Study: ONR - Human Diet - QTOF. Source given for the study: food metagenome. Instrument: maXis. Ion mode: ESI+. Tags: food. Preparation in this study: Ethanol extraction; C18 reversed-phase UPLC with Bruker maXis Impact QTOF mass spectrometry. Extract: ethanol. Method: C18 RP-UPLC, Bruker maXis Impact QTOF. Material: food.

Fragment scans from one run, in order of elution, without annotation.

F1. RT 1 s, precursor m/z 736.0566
115.0361 <158>
131.0016 <119>
149.0137 <52>
377.0238 <27>
622.0244 <314>
623.0276 <27>
644.0117 <999>
645.0118 <142>
646.0151 <27>

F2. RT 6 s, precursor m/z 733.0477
115.0368 <140>
131.0026 <159>
149.0122 <90>
377.0247 <57>
386.0088 <31>
602.0376 <44>
622.0239 <333>
623.0316 <34>
644.0119 <999>
645.0157 <100>

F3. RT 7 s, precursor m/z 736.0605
115.0354 <103>
131.0023 <76>
149.0148 <48>
377.0200 <41>
622.0311 <192>
623.0268 <54>
640.9980 <27>
644.0118 <999>
645.0164 <167>

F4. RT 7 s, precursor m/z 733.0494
115.0374 <129>
131.0014 <70>
149.0132 <35>
377.0143 <91>
602.0171 <42>
622.0291 <440>
623.0334 <65>
644.0119 <999>
645.0181 <122>

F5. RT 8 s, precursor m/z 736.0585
115.0371 <105>
130.9999 <71>
149.0127 <91>
167.0227 <29>
377.0159 <71>
602.0140 <30>
622.0320 <240>
623.0297 <38>
644.0098 <999>
645.0129 <144>

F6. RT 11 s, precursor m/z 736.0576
115.0372 <165>
131.0014 <222>
149.0134 <100>
377.0224 <160>
622.0286 <428>
623.0272 <90>
644.0090 <999>
645.0079 <155>

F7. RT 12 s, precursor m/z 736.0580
115.0378 <211>
131.0050 <59>
149.0132 <81>
377.0156 <73>
602.0239 <38>
622.0289 <235>
623.0306 <59>
644.0113 <999>
645.0206 <145>
646.0343 <31>

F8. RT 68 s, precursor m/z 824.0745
203.0521 <999>
204.0629 <53>
365.1022 <83>
369.6762 <52>
622.0308 <49>
644.0116 <730>
645.0125 <137>

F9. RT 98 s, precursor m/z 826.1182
146.0590 <19>
188.0707 <356>
189.0744 <60>
203.0527 <63>
205.0974 <132>
206.0989 <15>
249.0592 <17>
540.0032 <15>
622.0292 <999>
623.0316 <156>
624.0364 <27>
644.0117 <22>

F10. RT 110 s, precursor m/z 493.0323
130.0646 <445>
131.0697 <40>
142.9390 <999>
241.0139 <42>
304.9917 <37>
330.9827 <57>
493.0291 <124>

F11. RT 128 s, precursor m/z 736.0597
115.0377 <108>
131.0020 <154>
149.0145 <30>
377.0170 <103>
379.0141 <27>
602.0228 <28>
622.0273 <131>
644.0112 <999>
645.0107 <68>
646.0153 <34>

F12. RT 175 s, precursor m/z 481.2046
140.0680 <47>
158.0953 <26>
181.0993 <41>
233.1377 <31>
259.1214 <111>
277.1301 <875>
278.1318 <223>
284.1137 <178>
302.1274 <184>
319.1511 <999>
320.1549 <230>
321.1547 <37>
479.2093 <36>
481.2061 <159>

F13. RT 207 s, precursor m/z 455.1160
120.0805 <111>
129.1032 <49>
149.0206 <179>
185.1627 <65>
267.0823 <63>
284.0907 <43>
311.0769 <77>
329.0859 <224>
330.0902 <77>
331.0950 <41>
393.1127 <98>
394.1205 <59>
395.0935 <167>
455.1143 <999>

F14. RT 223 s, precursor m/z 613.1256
85.0281 <46>
109.0301 <77>
127.0379 <103>
159.0290 <72>
160.0786 <37>
162.0369 <999>
163.0421 <120>
164.0356 <93>
231.0517 <74>
352.1267 <35>
410.0899 <85>
411.0800 <41>
414.1754 <51>
611.2803 <37>

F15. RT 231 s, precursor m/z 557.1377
116.0501 <15>
159.0678 <69>
160.0216 <644>
161.0257 <79>
162.0174 <25>
192.0479 <999>
193.0504 <143>
194.0437 <45>
204.0434 <21>

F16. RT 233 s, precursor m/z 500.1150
116.0498 <14>
144.0450 <13>
147.0224 <11>
159.0683 <69>
160.0216 <800>
161.0248 <102>
162.0173 <34>
192.0478 <999>
193.0509 <144>
194.0440 <42>

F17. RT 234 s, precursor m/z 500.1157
116.0495 <20>
133.0104 <11>
144.0443 <23>
159.0682 <102>
160.0216 <983>
160.0713 <13>
161.0250 <139>
162.0177 <41>
177.0241 <12>
192.0476 <999>
193.0509 <122>
194.0451 <46>

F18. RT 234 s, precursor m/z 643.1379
116.0512 <15>
127.0368 <15>
144.0409 <16>
145.0511 <23>
147.0761 <12>
159.0307 <42>
159.0653 <25>
160.0214 <452>
161.0263 <18>
162.0144 <23>
192.0477 <999>
193.0506 <156>
194.0457 <30>

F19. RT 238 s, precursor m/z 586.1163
127.0406 <48>
145.0493 <59>
159.0291 <45>
159.0693 <55>
160.0220 <522>
161.0235 <51>
192.0478 <999>
193.0515 <107>
194.0456 <55>
379.0105 <27>
402.0259 <26>
403.0222 <25>
505.0431 <31>
558.0168 <31>

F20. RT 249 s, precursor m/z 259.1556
81.0708 <60>
96.0692 <59>
97.0782 <73>
109.0777 <130>
122.0371 <72>
131.0023 <614>
137.0597 <999>
149.0114 <167>
153.0643 <103>
166.9759 <86>
168.1087 <59>
170.0916 <202>
184.9888 <76>
241.1298 <88>

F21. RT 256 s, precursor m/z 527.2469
129.1029 <43>
207.0635 <45>
365.1080 <56>
525.2311 <65>
527.2478 <999>

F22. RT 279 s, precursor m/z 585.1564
127.0404 <77>
145.0299 <123>
175.0396 <67>
177.0540 <999>
178.0571 <162>
199.0350 <250>
207.0651 <174>
229.0442 <75>
339.1100 <42>
343.0747 <49>
361.0909 <721>
362.0948 <149>
391.0993 <62>
558.0236 <56>

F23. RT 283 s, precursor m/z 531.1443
131.0019 <331>
175.0420 <317>
177.0536 <663>
207.0656 <836>
208.0663 <358>
237.1396 <201>
317.0863 <999>
335.0915 <306>
337.0602 <197>
355.0703 <223>
373.0826 <194>
400.1992 <232>
425.0734 <239>
529.2333 <310>

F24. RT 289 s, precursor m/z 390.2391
114.0659 <264>
137.0592 <999>
138.0627 <102>
185.0680 <29>
196.1447 <290>
197.1502 <32>
390.2376 <201>

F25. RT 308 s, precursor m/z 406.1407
168.1747 <165>
206.0828 <73>
214.1799 <161>
235.0886 <52>
263.0822 <999>
264.0848 <231>
281.0909 <162>
282.0963 <57>
291.0747 <199>
292.0803 <52>
309.0892 <163>
310.0932 <36>
388.1293 <51>
406.1367 <60>

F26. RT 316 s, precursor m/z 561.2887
149.0122 <45>
317.0901 <67>
335.0944 <95>
561.2878 <999>

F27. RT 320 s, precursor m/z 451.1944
137.0626 <148>
177.1512 <429>
178.1563 <74>
270.1482 <155>
284.1608 <72>
298.1799 <708>
299.1876 <630>
312.1960 <388>
313.2041 <999>
314.2053 <282>

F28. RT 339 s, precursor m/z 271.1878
131.0010 <191>
149.0140 <38>
177.0128 <37>
271.1886 <999>

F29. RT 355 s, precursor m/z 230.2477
131.0013 <64>
212.2361 <206>
230.2462 <999>

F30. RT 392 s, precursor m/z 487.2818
71.0859 <32>
86.0975 <138>
95.0865 <20>
104.1070 <395>
124.9996 <31>
146.9813 <296>
184.0720 <40>
285.2431 <331>
286.2490 <41>
287.2478 <22>
387.1968 <32>
431.2158 <999>
432.2201 <252>

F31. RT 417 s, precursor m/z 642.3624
97.1018 <16>
121.1020 <16>
152.0701 <24>
188.0914 <63>
220.0366 <126>
247.2424 <24>
265.2545 <26>
268.0583 <38>
286.0680 <31>
286.9910 <41>
339.2899 <999>
340.2943 <265>
341.2940 <34>
558.3145 <18>

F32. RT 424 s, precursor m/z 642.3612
122.0593 <92>
140.0697 <84>
152.0694 <77>
188.0919 <340>
220.0373 <80>
286.9905 <96>
294.0735 <90>
339.2903 <999>
340.2930 <241>
463.2163 <223>
540.3079 <136>
558.3184 <326>
559.3238 <113>
606.3427 <55>

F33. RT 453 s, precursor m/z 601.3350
97.1003 <14>
98.9840 <31>
109.0997 <16>
125.0014 <14>
155.0105 <132>
173.0190 <36>
184.0736 <503>
185.0763 <36>
261.0385 <18>
267.2689 <35>
335.0725 <21>
341.3056 <999>
342.3103 <243>
343.3179 <29>

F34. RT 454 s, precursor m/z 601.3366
97.0996 <31>
125.0009 <65>
146.9791 <48>
155.0118 <140>
184.0731 <999>
185.0762 <38>
341.3045 <733>
342.3078 <162>
487.2837 <58>
599.5168 <29>

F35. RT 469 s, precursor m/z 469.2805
81.0704 <43>
95.0873 <57>
98.9830 <32>
155.0093 <41>
294.3159 <999>
295.3183 <347>
296.3238 <45>
312.3252 <229>
313.3274 <67>
392.2925 <76>
448.3188 <39>
466.3288 <73>
467.3301 <58>
469.2770 <65>

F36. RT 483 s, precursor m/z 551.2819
132.9869 <42>
184.0717 <34>
215.0183 <142>
337.2738 <350>
338.2815 <150>
359.2598 <42>
377.2671 <44>
463.2628 <139>
464.2789 <46>
509.2675 <147>
510.2841 <90>
549.3587 <35>
551.2827 <999>

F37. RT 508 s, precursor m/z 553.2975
179.0705 <40>
184.0763 <67>
215.0196 <87>
339.2903 <279>
340.2907 <63>
411.3477 <61>
550.6324 <564>
551.6324 <110>
553.2984 <999>

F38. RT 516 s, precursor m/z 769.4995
164.0094 <142>
184.0734 <633>
195.0033 <320>
337.2714 <335>
339.2865 <140>
415.2209 <165>
433.2338 <759>
434.2333 <325>
439.2230 <142>
457.2351 <764>
458.2449 <165>
593.4584 <243>
599.4948 <200>
769.4992 <999>

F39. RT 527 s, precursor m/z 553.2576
291.1616 <51>
419.1804 <88>
435.2742 <68>
550.6291 <983>
551.6300 <466>
553.2585 <999>

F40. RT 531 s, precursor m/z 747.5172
184.0737 <313>
263.2388 <81>
306.2790 <94>
309.2982 <109>
313.2738 <999>
314.2782 <206>
337.2733 <820>
338.2760 <190>
575.5024 <134>
603.5320 <812>
604.5394 <391>
605.5479 <284>
606.5540 <107>
711.4957 <121>

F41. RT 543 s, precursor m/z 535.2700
73.0484 <44>
223.0624 <160>
225.0434 <109>
267.0009 <114>
281.0504 <84>
285.0083 <121>
299.0611 <98>
355.0723 <196>
356.0683 <71>
357.0732 <40>
371.1035 <51>
435.2574 <39>
507.2739 <148>
535.2698 <999>

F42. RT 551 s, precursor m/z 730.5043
184.0735 <999>
185.0765 <39>
259.2047 <55>
282.2780 <35>
313.2750 <222>
314.2783 <52>
315.2310 <78>
337.2737 <148>
338.2775 <32>
571.4730 <523>
572.4737 <236>
573.4778 <45>
711.4930 <75>
712.4960 <47>

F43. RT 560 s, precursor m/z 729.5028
81.0705 <22>
125.0004 <34>
155.0105 <42>
184.0735 <999>
219.1733 <67>
275.2003 <54>
313.2724 <185>
314.2782 <63>
337.2744 <233>
338.2769 <64>
587.4693 <184>
588.4692 <77>
711.4967 <48>
712.4943 <34>

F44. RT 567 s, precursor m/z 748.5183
184.0733 <999>
185.0767 <57>
308.2924 <39>
313.2751 <392>
314.2783 <80>
337.2736 <276>
338.2780 <75>
573.4890 <73>
575.5005 <66>
604.5378 <189>
605.5490 <153>
606.5553 <55>
711.4920 <50>
746.5688 <57>

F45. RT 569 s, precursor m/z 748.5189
184.0734 <999>
185.0770 <50>
308.2912 <36>
313.2732 <428>
314.2774 <59>
337.2746 <295>
338.2778 <66>
573.4902 <85>
574.4918 <39>
575.5015 <49>
604.5380 <128>
605.5486 <159>
606.5519 <47>
746.5731 <65>

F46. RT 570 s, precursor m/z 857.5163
146.9828 <59>
184.0726 <412>
234.0523 <53>
283.0193 <999>
284.0190 <67>
575.5028 <196>
576.5059 <57>
577.5157 <89>
597.4951 <88>
601.5186 <354>
602.5234 <113>
603.5334 <183>
855.7471 <85>
857.5081 <194>

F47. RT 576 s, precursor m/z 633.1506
223.0658 <45>
224.0654 <26>
225.0566 <23>
283.0492 <22>
285.0112 <22>
299.0609 <22>
300.0639 <22>
301.0605 <21>
355.0706 <55>
356.0703 <37>
357.0693 <86>
358.0672 <33>
361.0279 <21>
633.1507 <999>

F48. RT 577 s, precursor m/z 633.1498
223.0599 <30>
225.0426 <28>
268.0004 <28>
268.9966 <25>
285.0068 <30>
299.0614 <33>
300.0634 <22>
355.0719 <35>
356.0714 <73>
357.0681 <123>
358.0668 <36>
361.0239 <25>
631.4083 <26>
633.1504 <999>

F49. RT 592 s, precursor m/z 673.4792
95.0851 <96>
155.0096 <93>
184.0732 <730>
239.2376 <105>
261.2232 <77>
263.2379 <54>
313.2744 <53>
314.2792 <59>
573.4853 <282>
574.4918 <127>
575.5041 <999>
576.5056 <296>
577.5164 <117>
671.4850 <145>

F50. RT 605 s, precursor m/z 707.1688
184.0728 <23>
223.0631 <20>
285.0094 <19>
299.0596 <32>
355.0688 <45>
356.0705 <32>
357.0698 <67>
358.0675 <19>
359.0286 <27>
361.0266 <20>
373.0963 <18>
431.0878 <27>
563.5380 <22>
707.1687 <999>

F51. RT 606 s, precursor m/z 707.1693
184.0734 <20>
223.0641 <49>
225.0607 <23>
285.0094 <20>
299.0622 <26>
301.0606 <24>
343.0172 <22>
355.0708 <56>
356.0704 <45>
357.0685 <86>
358.0661 <31>
361.0259 <21>
431.0870 <30>
707.1689 <999>

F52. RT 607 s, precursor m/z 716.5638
184.0727 <51>
264.2697 <53>
272.2596 <51>
282.2787 <164>
306.2799 <999>
307.2827 <205>
308.2895 <60>
337.2740 <95>
536.5040 <365>
537.5073 <151>
554.5148 <89>
577.5175 <45>
599.5037 <78>
621.4838 <93>

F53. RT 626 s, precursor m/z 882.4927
104.1069 <77>
184.0741 <38>
246.9044 <37>
283.0193 <179>
303.9853 <81>
305.9806 <999>
306.9819 <165>
307.9826 <65>
575.5071 <38>
577.5225 <63>
583.5117 <69>
607.2650 <65>
626.2455 <33>
882.4920 <363>

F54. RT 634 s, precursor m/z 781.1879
146.9821 <250>
184.0735 <754>
223.0638 <53>
299.0629 <64>
355.0714 <111>
356.0711 <106>
357.0689 <128>
359.0294 <48>
577.5187 <80>
599.4999 <165>
600.5074 <54>
723.4950 <140>
724.4968 <46>
781.1877 <999>

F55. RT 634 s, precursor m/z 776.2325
184.0736 <785>
223.0635 <307>
225.0427 <118>
281.0515 <234>
285.0105 <198>
299.0615 <342>
341.0185 <181>
355.0700 <999>
356.0712 <347>
357.0699 <234>
359.0287 <268>
371.1009 <306>
429.0883 <218>
430.0887 <129>

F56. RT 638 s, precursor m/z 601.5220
81.0713 <31>
95.0858 <29>
97.1028 <32>
109.1012 <59>
123.1164 <43>
135.1160 <39>
149.1367 <23>
245.2248 <26>
346.2901 <31>
546.4937 <23>
557.5020 <80>
599.4586 <48>
599.5045 <37>
601.5267 <999>

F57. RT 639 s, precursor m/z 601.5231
97.1040 <32>
109.0996 <35>
180.1114 <28>
235.0933 <29>
263.2374 <74>
557.5042 <60>
599.5016 <78>
601.5295 <999>

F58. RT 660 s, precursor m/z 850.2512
223.0633 <206>
281.0516 <160>
285.0107 <151>
299.0629 <218>
341.0181 <154>
355.0703 <999>
356.0701 <400>
357.0696 <222>
359.0288 <266>
371.1012 <404>
372.1028 <105>
429.0883 <269>
430.0883 <103>
445.1214 <138>

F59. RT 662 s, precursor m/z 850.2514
223.0637 <198>
266.9986 <91>
281.0510 <185>
285.0111 <129>
299.0635 <290>
341.0177 <160>
355.0707 <999>
356.0714 <381>
357.0685 <195>
359.0282 <239>
371.1016 <342>
372.1015 <122>
429.0882 <206>
445.1194 <108>

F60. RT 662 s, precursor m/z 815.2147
147.0662 <175>
149.0446 <266>
184.0732 <313>
221.0850 <297>
225.0428 <172>
239.0946 <329>
266.9992 <157>
281.0509 <407>
285.0109 <233>
299.0613 <537>
355.0696 <999>
356.0711 <295>
357.0670 <193>
359.0268 <209>
